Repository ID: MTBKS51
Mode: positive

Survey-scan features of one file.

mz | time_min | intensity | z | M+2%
607.581 | 15.81 | 1.4e2 | - | -
545.468 | 15.81 | 1.3e2 | - | -
631.573 | 15.81 | 9.3e1 | - | -
513.512 | 15.81 | 8.3e1 | - | -
149.025 | 15.81 | 5.2e1 | - | -
678.246 | 15.81 | 4.3e1 | - | -
384.344 | 15.81 | 4.2e1 | - | -
610.616 | 15.82 | 1.4e2 | - | -
502.420 | 15.82 | 1.2e2 | - | -
660.613 | 15.82 | 1.2e2 | - | -
182.965 | 15.82 | 1.1e2 | - | -
654.585 | 15.82 | 9.7e1 | - | -
514.422 | 15.82 | 9.5e1 | - | -
627.531 | 15.82 | 8.7e1 | - | -
514.514 | 15.82 | 8.6e1 | - | -
366.311 | 15.82 | 8.3e1 | - | -
704.675 | 15.82 | 7.6e1 | - | -
540.424 | 15.82 | 7.1e1 | - | -
699.585 | 15.82 | 5.9e1 | - | -
396.220 | 15.82 | 5.9e1 | - | -
365.282 | 15.82 | 5.2e1 | - | -
444.444 | 15.82 | 4.3e1 | - | -
452.404 | 15.83 | 1.5e2 | - | -
644.582 | 15.83 | 1.4e2 | - | -
529.416 | 15.83 | 1.3e2 | - | -
512.399 | 15.83 | 1.1e2 | - | -
557.452 | 15.83 | 9.8e1 | - | -
453.400 | 15.83 | 9.5e1 | - | -
637.618 | 15.83 | 9.4e1 | - | -
460.376 | 15.83 | 8.1e1 | - | -
338.341 | 15.83 | 8.0e1 | - | -
514.522 | 15.83 | 7.3e1 | - | -
597.605 | 15.83 | 6.2e1 | - | -
458.458 | 15.83 | 5.1e1 | - | -
375.263 | 15.83 | 4.5e1 | - | -
393.314 | 15.83 | 4.4e1 | - | -
412.921 | 15.83 | 3.5e1 | - | -
702.524 | 15.84 | 1.3e2 | - | -
335.275 | 15.84 | 9.1e1 | - | -
583.581 | 15.84 | 7.3e1 | - | -
461.377 | 15.84 | 6.7e1 | - | -
705.516 | 15.84 | 4.3e1 | - | -
351.268 | 15.84 | 4.2e1 | - | -
758.584 | 15.84 | 3.5e1 | - | -
515.424 | 15.85 | 7.6e1 | - | -
661.630 | 15.85 | 7.0e1 | - | -
352.290 | 15.85 | 5.6e1 | - | -
760.567 | 15.85 | 4.8e1 | - | -
688.506 | 15.85 | 4.8e1 | - | -
336.295 | 15.85 | 4.1e1 | - | -
464.413 | 15.86 | 1.3e2 | - | -
624.624 | 15.86 | 1.3e2 | - | -
626.554 | 15.86 | 1.3e2 | - | -
595.574 | 15.86 | 1.3e2 | - | -
599.511 | 15.86 | 1.1e2 | - | -
425.368 | 15.86 | 9.0e1 | - | -
448.377 | 15.86 | 8.8e1 | - | -
746.547 | 15.86 | 8.4e1 | 1 | -
513.405 | 15.86 | 7.6e1 | - | -
661.621 | 15.86 | 7.3e1 | - | -
442.427 | 15.86 | 6.5e1 | - | -
486.394 | 15.86 | 6.2e1 | - | -
641.569 | 15.86 | 5.8e1 | - | -
472.470 | 15.86 | 5.8e1 | - | -
716.675 | 15.86 | 5.5e1 | - | -
710.636 | 15.86 | 5.3e1 | - | -
402.289 | 15.86 | 4.4e1 | - | -
683.585 | 15.86 | 3.8e1 | - | -
389.283 | 15.86 | 3.7e1 | - | -
589.534 | 15.86 | 1.6e2 | - | -
545.466 | 15.86 | 1.1e2 | - | -
485.369 | 15.86 | 9.3e1 | - | -
688.647 | 15.86 | 8.6e1 | - | -
243.882 | 15.86 | 8.0e1 | - | -
499.389 | 15.86 | 6.4e1 | - | -
541.434 | 15.86 | 6.4e1 | - | -
700.649 | 15.86 | 6.2e1 | - | -
659.613 | 15.86 | 6.1e1 | - | -
581.562 | 15.87 | 1.4e2 | - | -
649.625 | 15.87 | 1.0e2 | - | -
679.640 | 15.87 | 6.4e1 | - | -
556.565 | 15.87 | 6.2e1 | - | -
415.302 | 15.87 | 6.1e1 | - | -
384.337 | 15.87 | 3.9e1 | - | -
615.517 | 15.88 | 1.5e2 | - | -
601.521 | 15.88 | 1.2e2 | - | -
487.374 | 15.88 | 1.0e2 | - | -
543.440 | 15.88 | 1.0e2 | - | -
439.386 | 15.88 | 9.5e1 | - | -
673.602 | 15.88 | 6.9e1 | - | -
433.348 | 15.88 | 6.8e1 | - | -
547.493 | 15.89 | 1.5e2 | - | -
505.439 | 15.89 | 1.2e2 | - | -
587.513 | 15.89 | 1.2e2 | - | -
647.617 | 15.89 | 8.6e1 | - | -
514.427 | 15.89 | 8.0e1 | - | -
446.344 | 15.89 | 7.6e1 | - | -
652.657 | 15.89 | 7.4e1 | - | -
583.591 | 15.89 | 6.9e1 | - | -
453.406 | 15.90 | 9.4e1 | - | -
629.559 | 15.90 | 8.9e1 | - | -
441.341 | 15.90 | 8.4e1 | - | -
542.545 | 15.90 | 7.7e1 | - | -
611.494 | 15.90 | 7.3e1 | - | -
702.666 | 15.90 | 6.7e1 | - | -
744.560 | 15.90 | 4.7e1 | - | -
395.339 | 15.90 | 4.1e1 | - | -
607.572 | 15.91 | 1.4e2 | - | -
660.615 | 15.91 | 1.3e2 | - | -
513.512 | 15.91 | 9.6e1 | - | -
668.599 | 15.91 | 8.3e1 | - | -
363.269 | 15.91 | 8.0e1 | - | -
513.410 | 15.91 | 7.9e1 | - | -
700.538 | 15.91 | 6.0e1 | - | -
598.612 | 15.91 | 5.7e1 | - | -
471.353 | 15.91 | 5.3e1 | - | -
1118.375 | 15.91 | 3.9e1 | - | -
286.903 | 15.91 | 3.5e1 | - | -
702.522 | 15.91 | 1.2e2 | - | -
635.606 | 15.91 | 1.0e2 | - | -
462.395 | 15.91 | 1.0e2 | - | -
659.503 | 15.91 | 7.4e1 | - | -
472.378 | 15.91 | 6.1e1 | - | -
486.494 | 15.91 | 6.1e1 | - | -
434.356 | 15.91 | 5.7e1 | - | -
489.332 | 15.91 | 5.3e1 | - | -
406.341 | 15.91 | 3.9e1 | - | -
445.323 | 15.92 | 1.3e2 | - | -
354.290 | 15.92 | 7.2e1 | - | -
377.306 | 15.92 | 6.6e1 | - | -
568.448 | 15.92 | 6.5e1 | - | -
409.352 | 15.92 | 6.1e1 | - | -
412.380 | 15.92 | 5.2e1 | - | -
694.705 | 15.92 | 4.3e1 | - | -
414.393 | 15.92 | 3.5e1 | - | -
612.535 | 15.93 | 1.4e2 | - | -
559.490 | 15.93 | 1.1e2 | - | -
379.298 | 15.93 | 8.9e1 | - | -
690.659 | 15.93 | 8.3e1 | - | -
397.335 | 15.93 | 6.9e1 | - | -
428.402 | 15.93 | 5.8e1 | - | -
497.367 | 15.93 | 3.9e1 | - | -
336.285 | 15.93 | 3.9e1 | - | -
437.358 | 15.94 | 1.2e2 | - | -
633.586 | 15.94 | 1.2e2 | - | -
503.417 | 15.94 | 1.1e2 | - | -
572.419 | 15.94 | 1.1e2 | - | -
436.377 | 15.94 | 1.1e2 | - | -
422.364 | 15.94 | 9.7e1 | - | -
433.343 | 15.94 | 8.9e1 | - | -
698.610 | 15.94 | 8.4e1 | - | -
456.443 | 15.94 | 8.2e1 | - | -
457.346 | 15.94 | 6.7e1 | - | -
353.287 | 15.94 | 5.9e1 | - | -
341.283 | 15.94 | 4.8e1 | - | -
383.317 | 15.94 | 4.5e1 | - | -
402.295 | 15.94 | 4.3e1 | - | -
245.880 | 15.94 | 3.7e1 | - | -
533.468 | 15.95 | 1.6e2 | - | -
488.402 | 15.95 | 1.1e2 | - | -
487.366 | 15.95 | 1.1e2 | - | -
527.420 | 15.95 | 9.7e1 | - | -
635.616 | 15.95 | 9.5e1 | - | -
651.641 | 15.95 | 7.8e1 | - | -
439.378 | 15.95 | 7.4e1 | - | -
688.655 | 15.95 | 6.9e1 | 1 | -
677.651 | 15.95 | 6.8e1 | - | -
716.534 | 15.95 | 5.9e1 | - | -
628.562 | 15.96 | 1.5e2 | - | -
465.401 | 15.96 | 1.2e2 | - | -
505.445 | 15.96 | 1.2e2 | - | -
476.414 | 15.96 | 1.1e2 | - | -
640.572 | 15.96 | 1.1e2 | - | -
421.348 | 15.96 | 7.7e1 | - | -
282.277 | 15.96 | 6.2e1 | - | -
471.359 | 15.96 | 6.2e1 | - | -
702.677 | 15.96 | 6.1e1 | - | -
420.346 | 15.96 | 5.1e1 | - | -
407.332 | 15.96 | 4.8e1 | - | -
431.322 | 15.96 | 3.9e1 | - | -
413.373 | 15.96 | 3.6e1 | - | -
498.387 | 15.97 | 1.2e2 | - | -
587.522 | 15.97 | 1.1e2 | - | -
633.596 | 15.97 | 1.1e2 | - | -
500.504 | 15.97 | 7.4e1 | - | -
352.306 | 15.97 | 5.8e1 | - | -
692.685 | 15.97 | 5.5e1 | - | -
102.088 | 15.97 | 4.7e1 | - | -
406.335 | 15.97 | 4.2e1 | - | -
536.154 | 15.97 | 3.6e1 | - | -
490.428 | 15.97 | 1.5e2 | - | -
617.561 | 15.97 | 1.2e2 | - | -
595.581 | 15.97 | 1.2e2 | - | -
585.501 | 15.97 | 1.2e2 | - | -
462.398 | 15.97 | 1.1e2 | - | -
423.353 | 15.97 | 1.1e2 | - | -
712.623 | 15.97 | 8.1e1 | 1 | -
285.301 | 15.97 | 7.6e1 | - | -
460.378 | 15.97 | 7.4e1 | - | -
367.305 | 15.97 | 5.5e1 | - | -
